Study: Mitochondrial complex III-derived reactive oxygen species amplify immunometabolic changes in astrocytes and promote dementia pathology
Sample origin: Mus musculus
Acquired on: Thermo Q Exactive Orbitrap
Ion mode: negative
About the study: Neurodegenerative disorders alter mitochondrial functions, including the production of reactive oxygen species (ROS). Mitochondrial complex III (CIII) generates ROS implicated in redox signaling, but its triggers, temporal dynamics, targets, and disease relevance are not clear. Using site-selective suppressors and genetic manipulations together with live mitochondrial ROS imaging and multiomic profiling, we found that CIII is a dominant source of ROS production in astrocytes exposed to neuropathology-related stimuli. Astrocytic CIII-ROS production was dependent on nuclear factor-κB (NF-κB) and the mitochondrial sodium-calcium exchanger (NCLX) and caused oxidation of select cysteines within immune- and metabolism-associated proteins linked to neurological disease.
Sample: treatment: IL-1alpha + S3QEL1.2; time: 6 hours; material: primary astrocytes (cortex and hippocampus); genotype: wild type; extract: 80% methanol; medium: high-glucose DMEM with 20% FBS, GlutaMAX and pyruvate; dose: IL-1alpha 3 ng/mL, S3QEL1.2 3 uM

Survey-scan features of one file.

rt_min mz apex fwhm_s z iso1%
2.15 199.170 1.7e6 12 1 13
2.15 582.378 5.9e5 24 1 34
2.17 580.362 6.9e5 23 1 36
2.25 554.346 1.5e6 22 1 31
2.29 230.997 5.9e5 11 1 9
2.31 155.002 4.9e5 11 - -
2.33 171.139 7.5e5 12 1 11
2.39 155.002 4.7e5 222 - -
2.41 157.123 1.5e6 6 1 10
2.44 141.017 2.1e6 58 - -
2.63 141.017 2.2e6 16 - -
2.65 143.108 1.0e6 17 1 9
2.67 187.007 3.0e6 10 1 8
2.67 498.289 6.3e5 20 1 32
2.80 141.017 2.2e6 7 - -
2.91 242.176 1.3e6 7 1 13
2.91 129.092 6.7e5 8 1 8
2.94 448.307 4.9e5 12 1 26
3.03 141.017 2.6e6 27 - -
3.16 172.991 4.9e5 15 1 8
3.18 112.986 1.6e7 21 1 2
3.26 112.999 4.8e5 10 - -
3.37 129.056 3.1e6 40 - -
3.52 112.999 5.3e5 23 - -
3.54 141.017 2.6e6 27 - -
3.72 98.949 9.4e5 15 - -
4.00 141.017 2.6e6 17 - -
4.00 168.066 1.0e6 7 - -
4.18 168.066 2.4e6 17 1 9
4.42 371.059 4.6e5 22 - -
4.46 353.049 1.5e7 19 1 22
4.50 115.040 6.9e5 26 1 6
4.70 111.020 1.3e6 17 1 5
4.81 192.067 8.2e5 17 1 10
5.12 209.045 5.6e5 15 1 12
5.12 121.030 5.0e5 7 - -
5.28 178.051 3.5e6 13 1 10
5.46 198.088 5.7e5 15 1 9
5.72 112.052 3.4e6 14 1 5
5.77 117.056 5.4e5 17 - -
6.01 133.992 5.5e5 15 1 3
6.03 243.062 5.6e5 15 1 9
6.10 141.017 4.7e6 132 - -
6.10 146.966 1.4e6 5 - -
6.10 155.002 4.9e5 28 - -
6.21 135.031 1.1e6 7 - -
6.21 124.040 5.5e5 9 - -
6.34 135.031 2.2e6 13 1 6
6.48 283.028 5.2e5 70 - -
6.50 146.966 8.3e5 36 - -
6.58 164.071 2.7e7 5 - -
6.58 179.035 1.3e6 6 - -
6.58 147.045 4.8e5 5 - -
6.60 87.009 7.3e5 81 - -
6.63 192.033 8.5e6 14 1 6
6.65 114.056 7.5e5 14 1 5
6.65 112.999 6.6e5 180 - -
6.65 88.004 4.7e5 6 - -
6.67 179.035 1.7e6 12 1 11
6.67 103.040 1.2e6 13 1 5
6.71 164.071 6.0e7 7 1 10
6.71 147.045 1.1e6 13 1 10
6.71 246.074 7.5e5 17 1 11
6.73 130.087 1.8e6 4 - -
6.73 306.083 6.4e5 17 1 19
6.75 112.999 6.7e5 12 - -
6.75 122.025 4.9e5 38 - -
6.79 87.009 9.3e6 4 - -
6.89 87.009 1.6e7 8 1 3
6.91 112.999 7.0e5 40 - -
6.93 130.082 7.7e5 8 - -
6.93 124.040 7.5e5 44 - -
6.93 130.091 6.6e5 13 1 8
6.97 130.087 1.1e8 13 1 7
6.97 212.090 8.9e5 14 - -
6.99 87.009 1.2e7 12 - -
7.01 132.012 2.0e6 14 1 3
7.05 165.076 5.5e5 10 - -
7.07 119.035 2.6e6 192 - -
7.07 155.002 5.7e5 54 - -
7.11 254.080 9.5e5 15 1 10
7.13 218.103 1.9e7 15 1 10
7.13 281.099 1.1e6 16 1 10
7.13 437.214 6.8e5 10 1 18
7.13 300.106 5.0e5 13 1 14
7.17 88.004 4.8e5 32 - -
7.25 130.087 8.0e7 6 - -
7.25 124.040 7.4e5 19 - -
7.27 101.024 4.6e5 12 - -
7.29 272.099 8.9e5 18 1 17
7.29 196.072 8.6e5 12 1 9
7.31 130.087 8.8e7 7 - -
7.31 87.009 3.3e6 21 - -
7.35 130.092 5.6e5 15 - -
7.37 130.051 4.9e5 13 1 6
7.44 144.066 8.8e5 7 1 7
7.46 202.026 4.7e5 232 - -
7.48 166.018 1.2e6 14 1 5
7.48 181.072 1.0e6 15 1 7
7.48 121.051 6.2e5 15 1 5
7.50 141.017 4.7e6 144 - -
7.50 190.018 5.6e5 16 1 7
7.58 155.002 5.9e5 22 - -
7.61 181.050 1.1e6 15 1 8
7.67 103.040 1.2e6 15 1 5
7.67 285.085 6.1e5 18 1 17
7.69 148.044 1.0e7 6 - -
7.69 203.082 8.3e6 15 1 12
7.71 230.047 4.6e5 16 1 7
7.73 89.024 2.1e6 53 - -
7.75 149.047 6.3e5 13 1 7
7.75 150.039 4.9e5 14 1 7
7.77 122.025 4.3e5 23 - -
7.80 155.002 5.5e5 23 - -
7.80 160.061 5.2e5 10 1 7
7.84 89.024 3.6e7 5 - -
7.92 124.040 8.6e5 49 - -
7.92 243.062 8.1e5 16 1 10
7.96 89.021 8.4e5 8 - -
7.98 231.036 9.0e5 23 - -
7.98 261.046 6.3e5 14 1 14
8.00 187.042 2.5e7 15 1 7
8.00 186.045 6.5e6 15 1 7
8.00 171.027 1.2e6 19 - -
8.00 201.038 9.7e5 12 1 7
8.05 89.024 2.1e8 11 1 4
8.05 116.072 4.8e5 45 - -
8.07 112.999 7.2e5 12 - -
8.11 103.040 8.9e5 10 - -
8.11 117.019 4.9e5 104 - -
8.13 89.024 1.6e8 7 - -
8.13 116.072 5.4e6 5 - -
8.15 101.024 4.9e5 19 - -
8.19 89.024 8.4e7 5 - -
8.25 119.035 2.6e6 30 - -
8.25 258.083 5.9e5 16 - -
8.25 122.025 4.6e5 37 - -
8.25 198.074 4.4e5 15 1 9
8.27 130.087 4.3e6 15 - -
8.27 124.040 8.4e5 34 - -
8.27 155.002 6.3e5 24 - -
8.29 116.072 4.3e7 15 1 0
8.29 117.075 2.3e6 15 1 2
8.40 114.056 2.4e6 15 1 6
8.42 201.025 4.5e6 241 - -
8.42 203.023 6.5e5 229 - -
8.44 89.024 2.7e7 20 - -
8.44 146.966 2.8e6 27 - -
8.48 128.035 8.9e6 22 1 5
8.48 151.061 9.3e5 17 1 6
8.59 155.002 5.3e5 5 - -
8.61 151.026 2.4e6 14 1 6
8.85 89.024 9.4e6 6 - -
8.93 222.134 2.4e6 9 1 10
8.93 343.187 7.5e5 10 1 17
8.93 281.107 4.6e5 11 1 14
8.95 180.066 1.5e7 15 - -
8.95 367.105 8.4e6 15 1 14
8.95 146.046 3.2e6 11 1 6
8.95 360.130 2.6e6 12 1 16
8.95 366.108 2.2e6 15 - -
8.95 326.109 7.0e5 10 1 14
8.97 124.991 4.3e5 5 - -
8.99 71.014 6.9e5 14 - -
8.99 144.030 5.0e5 14 1 7
8.99 383.122 4.4e5 10 1 20
9.01 179.056 7.2e6 16 1 7
9.01 242.052 3.0e6 24 1 8
9.01 113.024 1.6e6 21 1 7
9.01 161.045 1.3e6 15 - -
9.01 143.035 1.2e6 16 1 7
9.01 262.069 9.5e5 16 1 12
9.01 131.035 5.2e5 21 1 7
9.03 215.033 1.2e7 19 1 6
9.03 155.002 6.3e5 18 - -
9.05 124.991 1.0e6 15 1 2
9.05 126.905 8.9e5 16 - -
9.09 89.024 9.9e6 6 - -
9.14 189.040 1.9e6 15 1 8
9.25 173.093 4.7e5 14 - -
9.33 157.036 4.0e6 17 1 5
9.35 217.048 5.5e6 14 1 7
9.35 371.136 3.0e6 10 1 13
9.35 124.040 9.1e5 60 - -
9.35 370.140 8.2e5 9 - -
9.38 181.072 2.0e7 14 1 7
9.38 244.067 1.3e6 14 1 6
9.40 155.002 7.8e5 14 - -
9.55 245.043 4.4e5 22 - -
9.57 369.120 1.4e6 11 1 13
9.61 101.024 4.1e6 8 - -
9.63 141.017 7.6e6 31 1 5
9.63 283.029 9.8e5 12 1 10
9.63 223.020 7.2e5 13 1 5
9.63 85.029 6.2e5 6 - -
9.63 178.973 5.7e5 12 - -
9.63 181.029 5.2e5 11 - -
9.63 116.928 4.6e5 16 - -
9.63 122.025 4.4e5 40 - -
9.63 156.991 4.3e5 15 - -
9.65 242.052 6.6e6 17 1 7
9.67 71.014 2.9e6 5 - -
9.69 217.029 1.7e7 19 1 7
9.71 113.024 9.9e6 8 - -
9.71 71.014 3.6e6 10 - -
9.71 116.072 1.4e6 9 - -
9.71 128.010 1.2e6 20 - -
9.71 398.119 9.1e5 17 1 16
9.73 161.045 8.8e6 10 - -
9.75 71.014 5.1e6 8 - -
9.75 149.045 2.9e6 18 - -
9.75 87.009 2.1e6 7 - -
9.75 105.019 1.5e6 7 1 2
9.75 359.119 1.2e6 18 - -
9.75 155.002 1.2e6 18 1 4
9.75 85.029 1.0e6 8 - -
9.75 120.038 5.3e5 16 - -
9.77 89.024 2.3e7 10 1 4
9.77 125.024 7.6e5 12 - -
9.81 89.024 2.6e7 5 - -
9.81 316.116 2.2e7 15 1 11
9.81 367.105 2.0e7 19 1 12
9.81 101.024 9.6e6 14 - -
9.81 242.080 5.3e6 15 1 8
9.81 366.108 5.1e6 19 - -
9.81 180.059 4.2e6 24 - -
9.81 292.072 7.0e5 15 1 7
9.81 212.023 6.5e5 9 - -
9.81 573.219 6.0e5 12 1 19
9.81 135.045 5.6e5 65 - -
9.81 496.180 5.0e5 13 1 12
9.81 203.104 4.7e5 9 - -
9.83 310.114 1.1e7 9 1 11
9.87 71.014 2.7e6 8 - -
9.89 130.051 4.8e6 13 1 6
9.89 135.030 4.1e6 4 - -
9.89 130.062 2.6e6 8 - -
9.89 139.984 1.9e6 12 - -
9.91 310.125 3.8e6 13 1 10
9.91 387.165 1.1e6 13 - -
9.97 71.014 4.6e6 6 - -
9.97 155.065 3.4e6 5 - -
9.97 130.062 3.3e6 7 1 4
9.97 87.009 2.2e6 5 - -
9.97 139.984 1.8e6 5 - -
9.97 132.030 7.7e5 11 - -
9.97 131.046 7.2e5 5 - -
9.97 212.065 5.5e5 12 - -
9.97 369.120 5.4e5 9 - -
9.97 211.082 4.5e5 13 - -
10.03 89.024 2.7e7 5 - -
10.03 101.024 9.5e6 9 - -
10.03 323.079 2.2e6 7 - -
10.03 74.025 1.3e6 5 - -
10.03 375.153 5.6e5 9 - -
10.03 307.113 4.8e5 7 - -
10.05 125.024 1.2e6 7 - -
10.05 155.002 1.1e6 19 - -
10.07 135.030 6.1e7 8 1 4
10.07 315.093 2.1e6 8 1 11
10.07 75.009 7.2e5 26 - -
10.07 322.082 5.2e5 7 - -
10.09 154.062 1.3e8 7 1 7
10.09 118.051 1.1e8 12 1 5
10.09 179.056 6.7e7 21 1 7
10.09 298.114 6.1e7 7 1 11
10.09 88.040 3.0e7 9 1 0
10.09 89.024 2.8e7 9 1 3
10.09 378.151 2.1e7 11 1 15
10.09 113.024 1.5e7 21 1 6
10.09 334.125 1.4e7 12 1 14
10.09 161.045 1.2e7 13 1 6
10.09 143.035 9.5e6 21 1 7
10.09 268.104 4.8e6 12 1 11
10.09 131.035 3.7e6 21 1 7
10.09 87.009 2.5e6 8 1 4
10.09 116.072 1.8e6 30 - -
10.09 200.054 1.6e6 7 1 6
10.09 155.059 1.5e6 7 1 6
10.09 85.029 1.3e6 15 - -
10.09 72.009 1.1e6 12 - -
10.09 117.019 8.1e5 34 - -
10.09 331.113 8.0e5 6 - -
10.09 287.052 6.8e5 14 - -
10.09 116.928 6.1e5 16 - -
10.09 122.025 5.7e5 28 - -
10.09 306.100 5.4e5 7 1 16
10.09 102.028 5.2e5 15 1 13
10.09 162.077 5.0e5 7 - -
10.09 127.015 4.5e5 30 - -
10.11 119.035 1.4e7 39 - -
10.11 239.077 1.1e7 37 1 9
10.11 225.061 4.6e5 34 - -
10.17 88.040 3.2e7 8 1 3
10.17 155.065 6.7e6 7 - -
10.17 149.045 2.7e6 21 1 8
10.17 236.065 9.1e5 15 - -
10.17 95.014 7.6e5 21 - -
10.17 460.154 5.2e5 13 - -
10.17 546.171 5.0e5 8 - -
10.19 161.045 1.2e7 8 - -
10.19 245.043 7.6e6 8 1 7
10.19 71.014 5.3e6 7 - -
10.19 87.009 2.3e6 9 - -
10.19 120.038 7.0e5 25 - -
10.19 115.040 6.0e5 145 - -
10.20 124.040 1.6e6 29 - -
10.20 114.028 8.9e5 6 - -
10.22 221.066 5.3e6 30 1 9
10.22 277.033 1.8e6 14 1 7
10.22 122.025 6.8e5 21 - -
10.22 134.047 4.9e5 40 - -
10.24 167.021 2.9e7 11 - -
10.24 288.076 2.2e7 6 1 9
10.24 108.012 1.3e7 7 1 1
10.24 165.040 4.9e6 7 1 5
10.24 141.017 3.9e6 18 - -
10.24 71.014 3.9e6 5 - -
10.24 547.168 1.9e6 9 - -
10.24 130.087 1.8e6 13 1 7
10.24 323.079 1.2e6 7 1 12
10.24 194.049 1.2e6 8 - -
10.24 190.015 8.7e5 5 - -
10.24 369.109 4.9e5 8 - -
10.24 285.064 4.5e5 5 - -
10.26 335.049 1.6e6 7 1 13
10.26 216.099 5.8e5 5 - -
10.28 124.007 3.3e6 6 - -
10.30 155.002 1.3e6 9 - -
10.32 215.033 3.5e8 6 1 7
10.32 135.030 7.2e6 4 - -
10.32 168.024 1.7e6 5 - -
10.32 217.018 7.9e5 6 - -
10.32 347.074 7.1e5 5 - -
10.32 414.128 6.0e5 5 - -
10.32 292.036 5.4e5 4 - -
10.34 98.967 1.6e6 5 - -
10.34 94.990 7.8e5 5 - -
10.38 197.022 2.3e6 15 - -
10.38 70.946 1.3e6 5 - -
10.38 199.019 7.0e5 16 - -
10.38 283.030 5.0e5 12 - -
10.40 128.035 6.1e6 8 - -
10.40 132.886 2.1e6 11 1 9
10.42 112.999 1.6e6 12 - -
10.44 128.892 4.7e6 12 1 12
10.44 72.943 2.0e6 20 - -
10.44 319.006 1.1e6 14 1 16
10.44 215.024 9.5e5 14 - -
10.44 82.954 7.2e5 5 - -
10.44 217.048 6.3e5 11 - -
10.46 142.973 1.2e6 12 - -
10.46 87.009 9.9e5 13 - -
10.46 145.107 9.3e5 10 - -
10.46 197.973 4.6e5 22 - -
10.48 124.007 2.0e8 12 1 0
10.48 118.051 5.5e6 6 - -
10.48 249.022 4.9e6 7 1 4
10.48 280.103 4.5e6 11 1 11
10.48 125.011 4.1e6 12 - -
10.48 125.007 1.5e6 8 - -
10.48 94.990 1.2e6 28 - -
10.48 250.093 1.1e6 9 1 13
10.48 79.957 9.7e5 9 - -
10.48 140.976 9.6e5 22 - -
10.48 160.061 8.2e5 8 - -
10.48 195.976 7.8e5 22 - -
10.48 193.979 6.4e5 23 - -
10.48 240.982 6.3e5 16 - -
10.48 87.973 5.9e5 25 - -
10.48 326.064 5.2e5 12 - -
10.48 89.970 4.5e5 25 - -
10.50 145.062 7.0e8 7 1 6
10.50 127.051 2.3e7 14 1 6
10.50 288.120 1.2e7 12 1 11
10.50 176.056 7.4e6 14 1 8
10.50 109.041 1.1e6 14 - -
10.50 125.004 8.1e5 8 - -
10.50 74.940 6.6e5 16 - -
10.50 290.088 6.6e5 14 - -
10.50 80.917 6.1e5 3 - -
10.50 101.072 5.8e5 13 - -
10.50 270.076 4.7e5 9 - -
10.54 181.038 1.6e7 13 1 5
10.54 78.919 2.9e6 5 - -
10.54 117.019 9.3e5 43 - -
10.54 376.101 6.2e5 7 - -
10.54 96.987 5.3e5 32 - -
10.56 145.062 6.8e8 7 - -
10.56 126.003 5.3e6 5 - -
10.56 146.059 4.9e6 14 - -
10.56 125.035 1.7e6 13 1 5
10.56 112.999 1.1e6 35 - -
10.56 147.068 6.6e5 13 - -
10.58 308.098 1.8e7 13 1 12
10.58 128.035 1.6e7 26 1 6
10.58 154.062 5.7e6 9 - -
10.58 80.917 3.2e6 9 - -
10.58 271.004 2.3e6 14 - -
10.58 198.954 1.5e6 28 - -
